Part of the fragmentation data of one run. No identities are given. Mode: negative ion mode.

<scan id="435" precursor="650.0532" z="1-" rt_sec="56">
<x>213.0144 215.1740 301.7028 314.8710 348.0195 363.9614 412.0318 435.0224 436.0294 650.0513</x>
<y>16 43 7 3 3 4 3 8 9 100</y>
</scan>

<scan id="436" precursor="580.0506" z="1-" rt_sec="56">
<x>60.9220 72.9951 97.1233 181.0834 241.1951 268.3169 367.0358 491.0469 532.7649 540.0350 559.0355 560.0442 580.0502</x>
<y>2 1 1 1 1 1 8 2 1 1 1 2 100</y>
</scan>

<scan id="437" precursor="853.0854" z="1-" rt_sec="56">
<x>60.9196 60.9226 213.0145 419.2928 562.7048 702.2417 743.3438 853.0866</x>
<y>14 21 17 13 12 15 14 100</y>
</scan>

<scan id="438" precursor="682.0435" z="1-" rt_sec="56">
<x>59.8909 69.9291 143.0107 213.0142 218.0746 232.2233 239.0089 423.4833 453.0331 650.0521 682.0416</x>
<y>4 4 22 38 21 5 5 4 100 11 47</y>
</scan>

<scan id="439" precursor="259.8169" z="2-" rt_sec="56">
<x>60.6001 217.8500 218.0693 221.8425 223.8394 259.8177</x>
<y>3 3 8 100 66 4</y>
</scan>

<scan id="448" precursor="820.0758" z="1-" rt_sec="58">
<x>60.9262 215.0414 383.2420 411.9514 820.0811</x>
<y>14 100 7 7 46</y>
</scan>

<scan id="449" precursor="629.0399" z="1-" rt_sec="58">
<x>80.8928 158.8259 162.8708 218.1479 218.1738 277.1684 399.3446 416.0223 609.0335 629.0398</x>
<y>1 2 1 5 3 2 1 2 2 100</y>
</scan>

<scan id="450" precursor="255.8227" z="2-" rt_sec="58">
<x>215.9831 217.8501 219.8454</x>
<y>2 2 100</y>
</scan>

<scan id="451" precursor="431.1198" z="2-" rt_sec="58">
<x>55.7959 56.1765 60.7356 71.7518 91.8076 92.2041 102.3696 118.8797 148.9085 160.8426 173.0576 187.0983 199.0375 215.9634 231.0749 390.9975 411.0078 412.0177 431.1215</x>
<y>5 5 12 6 6 5 5 6 7 10 43 6 71 65 100 11 24 6 18</y>
</scan>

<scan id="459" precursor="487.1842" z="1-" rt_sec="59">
<x>73.0398 85.0400 173.0594 218.1202 259.1065 259.1349 487.1818</x>
<y>71 10 9 36 100 8 55</y>
</scan>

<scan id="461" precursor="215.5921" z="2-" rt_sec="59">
<x>122.8935 125.8724 126.8803 157.8625 170.8703</x>
<y>2 100 8 29 5</y>
</scan>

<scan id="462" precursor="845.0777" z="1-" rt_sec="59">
<x>116.1043 219.0813 219.1071 454.3549 566.9675 845.0732</x>
<y>31 100 71 32 35 88</y>
</scan>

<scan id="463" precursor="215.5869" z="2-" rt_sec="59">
<x>122.8932 125.8724 126.8802 157.8625 170.8706</x>
<y>3 100 8 31 4</y>
</scan>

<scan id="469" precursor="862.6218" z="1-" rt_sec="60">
<x>162.1851 213.0146 215.9416 216.1317 376.3368 390.6744 520.3654</x>
<y>9 18 100 9 12 9 10</y>
</scan>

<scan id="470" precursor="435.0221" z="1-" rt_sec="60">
<x>139.9292 192.2272 215.8922 215.9230 215.9580 253.2602 301.7021 327.0060 347.0117 365.0194 367.0174 395.0075 415.0166 435.0233</x>
<y>1 1 1 3 1 1 2 2 3 1 1 1 2 100</y>
</scan>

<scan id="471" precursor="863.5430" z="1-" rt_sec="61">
<x>213.0144 387.3448 579.5219</x>
<y>100 56 54</y>
</scan>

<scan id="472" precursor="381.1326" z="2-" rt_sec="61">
<x>53.9982 56.5380 60.5579 72.8955 75.0199 79.3225 95.8294 96.9590 154.0529 208.0753 219.4510 240.0659 279.7704 340.9832 360.9896 381.1346</x>
<y>3 3 5 3 4 3 3 9 5 10 14 9 3 6 4 100</y>
</scan>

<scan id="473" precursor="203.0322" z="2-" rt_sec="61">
<x>123.8772 143.8650 158.8464 159.0422 160.0458 166.8327 182.9872 184.8761 203.0322 219.4331 221.8429</x>
<y>7 3 2 100 3 5 2 2 33 3 5</y>
</scan>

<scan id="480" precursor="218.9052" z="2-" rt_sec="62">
<x>60.7610 61.9873 127.8694 128.8700 129.8663 160.8415 160.8577 161.8564 166.8665 170.9870 174.9892 175.0371 178.9930 184.8761 190.9921 198.9817 198.9998 201.8351 201.8798 202.8865 215.7665</x>
<y>19 20 32 31 55 49 13 22 12 26 67 20 16 15 13 29 18 32 22 24 100</y>
</scan>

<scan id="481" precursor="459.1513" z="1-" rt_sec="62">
<x>142.0959 160.8420 229.9719 245.0909 394.2045 459.1538</x>
<y>4 4 3 100 3 26</y>
</scan>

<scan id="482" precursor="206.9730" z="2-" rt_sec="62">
<x>75.0022 118.9922 125.8724 126.8727 127.8695 157.8627 159.8596 162.8384 162.9824 163.8464 166.9924 206.9715 218.0395</x>
<y>4 51 36 4 63 9 16 25 100 24 2 25 5</y>
</scan>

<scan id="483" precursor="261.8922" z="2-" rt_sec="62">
<x>60.5698 160.8413 160.9306 169.1527 184.8776 201.8360 202.8878 210.8916 219.0269 219.8454 220.8543 223.8393 224.9079 225.8356 228.9027 232.1800 242.9183 246.8691 261.8926 264.1333 279.8575</x>
<y>5 7 3 3 6 3 6 8 13 100 6 52 8 8 20 3 19 44 55 3 13</y>
</scan>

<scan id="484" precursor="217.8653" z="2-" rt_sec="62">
<x>127.8695 128.8776 159.8595 172.8668 181.8974</x>
<y>100 9 28 3 5</y>
</scan>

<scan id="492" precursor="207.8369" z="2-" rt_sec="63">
<x>125.8725 127.8695 157.8626 159.8596 162.8386 163.8465 163.9855 207.8372</x>
<y>52 100 14 30 43 42 3 5</y>
</scan>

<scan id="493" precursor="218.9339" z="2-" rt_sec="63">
<x>60.9216 127.8692 128.8699 129.8668 160.8416 161.8566 170.9872 174.9895 175.0370 178.9916 184.8769 198.9823 199.0003 201.8347 201.8792 202.8874</x>
<y>26 54 30 100 89 36 23 83 42 27 39 40 23 84 33 29</y>
</scan>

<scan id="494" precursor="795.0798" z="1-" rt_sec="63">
<x>120.1408 127.9712 290.0366 795.0704</x>
<y>24 22 24 100</y>
</scan>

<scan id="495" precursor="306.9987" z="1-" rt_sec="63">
<x>56.8904 96.9591 162.8391 218.9921 236.9946 266.9892 286.9923 306.9996</x>
<y>3 4 3 13 4 8 34 100</y>
</scan>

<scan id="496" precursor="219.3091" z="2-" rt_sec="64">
<x>127.8695 129.8666 160.8416 161.8560 166.8656 174.9893 184.8761 201.8346 201.8790 202.8864</x>
<y>19 100 85 25 16 33 30 90 35 35</y>
</scan>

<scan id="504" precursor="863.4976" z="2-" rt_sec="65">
<x>60.5612 93.4986 110.9154 183.4269 213.0147 219.3778 369.4370 884.5324</x>
<y>47 40 36 46 64 100 41 45</y>
</scan>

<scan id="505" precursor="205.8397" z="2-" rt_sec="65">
<x>123.8771 125.8725 157.8626 160.8416 161.8495 205.8397</x>
<y>2 100 27 30 26 4</y>
</scan>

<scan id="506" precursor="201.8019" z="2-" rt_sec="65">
<x>164.8357 166.8327 201.8019 219.8452</x>
<y>100 31 81 2</y>
</scan>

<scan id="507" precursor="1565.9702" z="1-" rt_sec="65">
<x>157.1468 217.3976 218.5899 232.7699 379.6617 419.6995 610.8837 660.0538 725.4198 730.0152 926.2178</x>
<y>13 100 14 14 13 14 13 14 16 17 15</y>
</scan>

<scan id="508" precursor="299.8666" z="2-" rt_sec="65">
<x>54.5839 60.3755 60.6301 62.1487 67.2119 110.5152 112.9848 144.3685 217.3965 219.8456 221.8425 248.8692 260.8847 261.8935 262.8835 263.8905 271.5620</x>
<y>6 6 11 7 6 6 13 6 38 17 41 13 9 43 30 100 7</y>
</scan>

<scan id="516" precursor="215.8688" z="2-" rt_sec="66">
<x>60.6521 78.9179 80.9159 122.8934 125.8725 126.8800 127.8697 134.8645 136.8618 141.9123 157.8626 170.8704 179.9278 184.8578</x>
<y>3 22 21 3 100 6 3 25 9 2 32 4 4 3</y>
</scan>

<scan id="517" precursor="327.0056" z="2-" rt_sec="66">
<x>60.6510 60.8265 60.8299 72.7781 81.3038 96.9587 135.0303 215.3432 215.3640 215.3880 215.4232 216.8643 216.9885 217.0315 263.0449 267.0737 280.4630 286.9925 301.7107 307.0003 327.0051</x>
<y>2 3 2 2 2 2 17 3 17 8 3 2 3 2 2 18 2 8 4 20 100</y>
</scan>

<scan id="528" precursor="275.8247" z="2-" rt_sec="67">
<x>68.9947 112.9848 144.8711 146.8679 162.8387 181.8372 240.8555 275.8247</x>
<y>9 23 3 6 5 100 3 15</y>
</scan>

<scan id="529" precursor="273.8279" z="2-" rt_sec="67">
<x>68.9947 112.9847 144.8710 160.8416 179.8402 238.8586 273.8278</x>
<y>9 24 8 5 100 5 16</y>
</scan>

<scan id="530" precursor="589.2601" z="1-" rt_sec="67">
<x>96.9589 531.3008 589.2596</x>
<y>4 100 26</y>
</scan>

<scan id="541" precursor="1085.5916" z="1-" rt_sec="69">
<x>96.9592 215.1211 531.3004 1085.5929</x>
<y>5 10 100 11</y>
</scan>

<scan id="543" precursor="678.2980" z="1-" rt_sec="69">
<x>60.9018 96.9588 124.0068 215.1045 531.3008 678.2979</x>
<y>3 4 5 17 100 10</y>
</scan>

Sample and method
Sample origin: Danio rerio
Acquired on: Thermo Q Exactive HF-X Orbitrap
Preparation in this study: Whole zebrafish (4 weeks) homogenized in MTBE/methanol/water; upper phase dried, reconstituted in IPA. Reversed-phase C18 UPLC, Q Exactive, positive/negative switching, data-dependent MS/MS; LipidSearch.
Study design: Lipidomics of skeletal muscle from zebrafish lacking Tango2, a gene mutated in human episodic rhabdomyolysis, compared with wild-type siblings. The study asks how Tango2 deficiency alters glycerolipid composition at the basal state.
This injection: material: muscle; method: reversed phase C18, positive/negative switching, lipidomics; genotype: wild type; time: 4 weeks
Study: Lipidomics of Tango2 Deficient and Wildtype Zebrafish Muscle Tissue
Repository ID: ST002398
